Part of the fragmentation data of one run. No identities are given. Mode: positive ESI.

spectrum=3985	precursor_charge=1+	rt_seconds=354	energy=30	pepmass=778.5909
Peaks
184.0732/1
116.1434/100
74.0965/6
$$$$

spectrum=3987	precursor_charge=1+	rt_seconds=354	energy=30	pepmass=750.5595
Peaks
88.1122/100
$$$$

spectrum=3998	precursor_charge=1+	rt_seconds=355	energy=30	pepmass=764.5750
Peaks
102.1279/100
$$$$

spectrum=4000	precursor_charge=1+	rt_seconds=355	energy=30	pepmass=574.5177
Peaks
574.5170/100
143.6224/1
$$$$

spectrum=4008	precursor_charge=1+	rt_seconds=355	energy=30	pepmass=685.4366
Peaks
685.4364/100
670.4128/1
$$$$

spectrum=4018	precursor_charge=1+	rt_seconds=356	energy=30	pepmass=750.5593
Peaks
88.1122/100
$$$$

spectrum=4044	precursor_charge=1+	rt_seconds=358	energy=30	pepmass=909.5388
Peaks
909.5416/3
631.2358/9
630.2329/7
613.2302/100
599.2111/2
581.2019/7
580.1964/2
571.2166/9
570.2094/3
555.2289/1
553.2093/60
543.2228/1
537.2123/3
535.1976/2
526.2109/2
525.2142/4
508.1737/12
507.2038/4
497.1857/2
496.2110/1
494.1975/1
481.1878/4
$$$$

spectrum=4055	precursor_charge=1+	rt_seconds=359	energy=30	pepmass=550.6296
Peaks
550.6290/100
298.3470/3
$$$$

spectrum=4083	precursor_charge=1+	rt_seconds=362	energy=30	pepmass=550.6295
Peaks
550.6288/100
298.3470/3
$$$$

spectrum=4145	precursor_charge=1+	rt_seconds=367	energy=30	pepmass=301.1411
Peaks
301.1433/100
240.8033/1
219.2430/1
106.0648/1
$$$$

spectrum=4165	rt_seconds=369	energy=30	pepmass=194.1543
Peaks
194.1541/100
135.0440/3
104.0705/2
98.0600/2
$$$$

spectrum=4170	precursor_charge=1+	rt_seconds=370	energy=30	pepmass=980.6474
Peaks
893.5425/11
833.5235/3
615.2455/42
614.2382/28
587.2527/2
586.2101/1
583.2192/12
582.2133/3
555.2247/100
539.2238/2
527.2287/2
498.2253/2
483.2032/1
482.1966/4
481.1879/9
468.1812/1
467.1741/1
455.2074/3
88.1124/3
$$$$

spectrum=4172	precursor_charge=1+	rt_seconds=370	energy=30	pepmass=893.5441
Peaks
893.5413/2
833.5203/1
615.2442/38
614.2378/26
587.2505/2
586.2058/1
583.2190/13
582.2106/3
555.2244/100
539.2311/2
527.2305/2
514.2217/1
498.2275/2
483.2033/2
482.1935/9
481.1873/12
468.1785/2
467.1700/1
455.2083/6
453.1561/2
$$$$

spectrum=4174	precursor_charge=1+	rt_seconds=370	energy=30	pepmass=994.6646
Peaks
893.5412/14
833.5225/3
615.2454/48
614.2372/28
587.2520/2
583.2188/12
582.2142/2
555.2248/100
539.2308/1
527.2333/1
482.1945/4
481.1880/8
455.2096/4
102.1279/73
$$$$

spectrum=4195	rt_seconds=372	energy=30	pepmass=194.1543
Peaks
194.1542/100
135.0443/2
129.0730/1
104.0706/2
98.0601/2
$$$$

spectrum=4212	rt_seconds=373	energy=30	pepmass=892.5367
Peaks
892.5333/3
614.2377/100
582.2117/4
555.2244/5
554.2165/1
553.2092/2
541.2088/1
539.1922/2
513.2144/3
482.1935/1
481.1875/46
$$$$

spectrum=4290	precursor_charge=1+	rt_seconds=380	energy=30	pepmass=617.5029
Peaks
617.5026/100
557.2267/1
338.2778/1
$$$$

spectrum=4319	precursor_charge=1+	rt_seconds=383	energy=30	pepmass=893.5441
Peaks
893.5502/8
833.5198/1
615.2445/43
614.2377/33
587.2516/3
583.2192/11
582.2119/2
555.2239/100
554.2139/2
539.2419/25
527.2300/2
514.2207/1
510.1969/2
498.2280/2
483.2030/2
482.1931/8
481.1870/14
468.1778/1
467.1701/1
455.2082/6
453.1553/2
207.9982/3
$$$$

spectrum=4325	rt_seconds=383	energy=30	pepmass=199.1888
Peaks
199.1889/100
100.0760/1
74.0965/1
$$$$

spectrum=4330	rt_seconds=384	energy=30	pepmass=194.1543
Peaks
194.1542/100
135.0441/3
129.0729/2
104.0708/4
98.0603/1
$$$$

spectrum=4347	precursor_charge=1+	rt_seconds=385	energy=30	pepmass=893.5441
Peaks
833.5247/2
686.6150/2
615.2451/41
614.2379/39
587.2504/2
583.2194/9
582.2106/3
555.2242/100
554.2159/1
539.2424/21
527.2288/2
514.2186/1
498.2276/2
483.2009/1
482.1936/9
481.1871/17
468.1785/1
467.1705/2
455.2083/7
453.1554/2
207.9982/12
120.9661/3
$$$$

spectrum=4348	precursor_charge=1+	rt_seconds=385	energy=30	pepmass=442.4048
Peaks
442.4045/100
110.5955/1
$$$$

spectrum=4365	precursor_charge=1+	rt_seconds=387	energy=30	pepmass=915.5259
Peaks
828.5579/5
637.2280/27
636.2200/53
621.1959/4
604.1928/4
592.2297/11
577.2064/14
564.2015/1
563.1910/24
561.2124/14
560.2041/100
549.1756/4
545.1810/2
460.1921/1
459.1889/2
$$$$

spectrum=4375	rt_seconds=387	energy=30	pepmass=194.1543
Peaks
194.1542/100
135.0440/3
129.0728/1
104.0708/3
98.0601/2
$$$$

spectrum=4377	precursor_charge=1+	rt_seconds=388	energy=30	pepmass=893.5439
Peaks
893.5480/1
615.2445/27
614.2379/74
587.2504/2
583.2191/2
582.2125/3
555.2245/100
541.2088/1
527.2290/2
514.2204/1
513.2135/2
498.2292/2
483.2020/1
482.1942/9
481.1875/28
468.1783/1
467.1700/1
455.2085/6
453.1563/1
$$$$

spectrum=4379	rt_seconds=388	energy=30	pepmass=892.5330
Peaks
614.2377/100
613.2639/3
612.2578/2
582.2112/4
572.2585/2
571.2517/2
570.2504/1
555.2244/5
554.2140/1
553.2095/1
541.2088/2
539.1936/1
513.2138/3
482.1919/1
481.1874/40
424.2211/1
423.2172/1
207.9983/9
120.9661/2
$$$$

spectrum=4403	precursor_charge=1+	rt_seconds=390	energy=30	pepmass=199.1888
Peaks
199.1889/100
74.0964/1
$$$$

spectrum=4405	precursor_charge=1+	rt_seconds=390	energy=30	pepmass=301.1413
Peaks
301.1429/100
245.0780/1
219.2192/1
190.9534/1
106.0648/1
$$$$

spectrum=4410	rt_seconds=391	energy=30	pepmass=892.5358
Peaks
707.5939/2
685.6138/2
614.2376/100
582.2120/4
555.2252/5
554.2126/1
553.2123/1
541.2050/2
539.1887/1
513.2156/3
482.1939/1
481.1875/41
207.9983/16
120.9662/4
$$$$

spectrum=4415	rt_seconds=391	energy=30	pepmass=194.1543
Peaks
194.1541/100
135.0442/3
129.0729/1
104.0709/3
98.0605/1
$$$$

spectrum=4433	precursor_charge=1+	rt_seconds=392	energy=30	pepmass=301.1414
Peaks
301.1425/100
106.0654/1
$$$$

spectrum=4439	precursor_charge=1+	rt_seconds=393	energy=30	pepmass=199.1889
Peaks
199.1890/100
100.0760/1
74.0966/1
$$$$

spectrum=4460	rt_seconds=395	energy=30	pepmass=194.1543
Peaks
194.1541/100
135.0441/3
129.0730/1
104.0708/3
98.0604/1
$$$$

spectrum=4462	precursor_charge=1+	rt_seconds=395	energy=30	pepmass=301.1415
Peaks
301.1425/100
106.0651/1
$$$$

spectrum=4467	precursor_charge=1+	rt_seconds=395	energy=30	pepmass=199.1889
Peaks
199.1889/100
100.0755/1
74.0966/1
$$$$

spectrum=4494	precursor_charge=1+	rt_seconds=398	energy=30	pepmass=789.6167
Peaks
789.6163/100
639.5480/1
184.0738/1
$$$$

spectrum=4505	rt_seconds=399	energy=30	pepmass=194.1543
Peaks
194.1542/100
135.0441/3
129.0731/1
104.0708/3
98.0600/1
$$$$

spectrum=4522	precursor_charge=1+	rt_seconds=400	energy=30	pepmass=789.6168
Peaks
789.6163/100
639.5490/1
$$$$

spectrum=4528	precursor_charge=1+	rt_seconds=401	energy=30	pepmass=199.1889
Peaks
199.1889/100
100.0756/1
83.0856/1
74.0965/2
$$$$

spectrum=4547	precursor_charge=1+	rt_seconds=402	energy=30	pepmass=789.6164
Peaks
789.6165/100
639.5483/1
$$$$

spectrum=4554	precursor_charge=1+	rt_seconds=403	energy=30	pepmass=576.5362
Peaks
304.2137/100
170.9032/48
138.0488/52
133.0028/49
121.1384/44
108.1133/46
95.0857/65
$$$$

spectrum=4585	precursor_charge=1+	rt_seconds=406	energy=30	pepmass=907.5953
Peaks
907.5961/27
875.5704/4
863.6050/100
847.5745/8
831.5781/12
585.3078/41
584.2991/6
570.2832/6
569.2776/27
555.2634/4
553.2815/41
552.2734/4
538.2574/3
537.2509/2
525.2639/3
511.2712/7
497.2550/10
481.2615/3
480.2528/5
479.2439/3
465.2283/5
95.9516/3
$$$$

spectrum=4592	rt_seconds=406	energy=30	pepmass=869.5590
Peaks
869.5502/92
593.2762/100
592.2686/37
577.2460/1
565.2797/1
564.2442/1
560.2418/1
533.2552/85
532.2458/1
520.2480/1
519.2385/3
505.2196/2
492.2539/2
461.2337/3
460.2270/4
459.2179/9
$$$$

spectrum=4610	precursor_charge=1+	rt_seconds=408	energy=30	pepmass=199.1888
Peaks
199.1889/100
74.0967/2
$$$$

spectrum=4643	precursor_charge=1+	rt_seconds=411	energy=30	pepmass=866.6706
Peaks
866.6700/100
686.6045/1
500.3192/2
184.0732/1
$$$$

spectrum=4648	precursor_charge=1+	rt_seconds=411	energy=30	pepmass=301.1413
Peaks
301.1428/100
106.0650/1
$$$$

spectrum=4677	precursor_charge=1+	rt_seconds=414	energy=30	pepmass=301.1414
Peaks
301.1424/100
106.0656/1
$$$$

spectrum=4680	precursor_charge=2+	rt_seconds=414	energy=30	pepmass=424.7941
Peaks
666.5151/2
665.5154/9
424.7937/7
387.2894/10
333.2797/2
331.2640/9
185.0779/2
184.0736/100
179.1434/2
175.1488/4
149.1327/1
133.1012/2
125.0002/5
121.1015/2
119.0855/2
107.0859/2
104.1070/1
95.0856/2
93.0699/3
86.0965/10
81.0699/2
79.0543/2
$$$$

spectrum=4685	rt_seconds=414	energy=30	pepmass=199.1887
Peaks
199.1889/100
100.0760/1
74.0966/1
$$$$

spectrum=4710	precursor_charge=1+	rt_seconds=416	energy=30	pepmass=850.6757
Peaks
850.6764/100
832.6622/1
670.6129/1
572.2609/1
571.2538/1
185.0768/1
184.0735/10
125.0001/1
86.0965/1
$$$$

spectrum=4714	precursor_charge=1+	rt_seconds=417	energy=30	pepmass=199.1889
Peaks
199.1889/100
74.0966/2
$$$$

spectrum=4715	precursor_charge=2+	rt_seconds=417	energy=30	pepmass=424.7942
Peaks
665.5159/7
424.7941/5
387.2898/8
369.2795/1
333.2790/2
332.2676/1
331.2633/8
185.0765/2
184.0736/100
179.1434/3
177.1275/1
175.1483/3
133.1011/2
125.0001/5
121.1015/2
119.0854/2
107.0856/2
95.0857/3
93.0701/3
86.0965/11
81.0700/3
79.0543/2
$$$$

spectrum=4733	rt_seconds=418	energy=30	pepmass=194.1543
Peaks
194.1541/100
135.0441/3
129.0728/1
104.0709/3
98.0600/1
$$$$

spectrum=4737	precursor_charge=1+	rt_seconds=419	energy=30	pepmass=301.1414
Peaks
301.1422/100
218.0271/1
$$$$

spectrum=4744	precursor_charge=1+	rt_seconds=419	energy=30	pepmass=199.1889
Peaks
199.1889/100
100.0756/1
74.0964/2
$$$$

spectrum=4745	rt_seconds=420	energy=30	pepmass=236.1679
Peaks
236.1680/46
219.2191/2
219.0478/35
171.1200/21
159.0836/2
143.0887/2
141.0009/8
135.0837/8
133.1041/10
105.0732/2
104.0708/100
95.0493/1
86.0602/2
$$$$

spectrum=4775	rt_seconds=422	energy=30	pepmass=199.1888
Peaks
199.1889/100
100.0757/1
74.0964/1
$$$$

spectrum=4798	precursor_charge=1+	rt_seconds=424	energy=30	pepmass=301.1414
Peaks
301.1428/100
106.0654/1
$$$$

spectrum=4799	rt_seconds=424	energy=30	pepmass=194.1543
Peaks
194.1541/100
135.0441/2
129.0736/2
104.0708/3
98.0600/1
$$$$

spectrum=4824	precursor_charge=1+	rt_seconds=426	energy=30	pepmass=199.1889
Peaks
199.1889/100
74.0964/1
$$$$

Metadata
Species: Arabidopsis thaliana
Acquired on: Thermo Q Exactive HF hybrid Orbitrap
Sample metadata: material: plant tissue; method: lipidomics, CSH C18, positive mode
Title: Arabidopsis Nit1 knockout metabolomics
Accession: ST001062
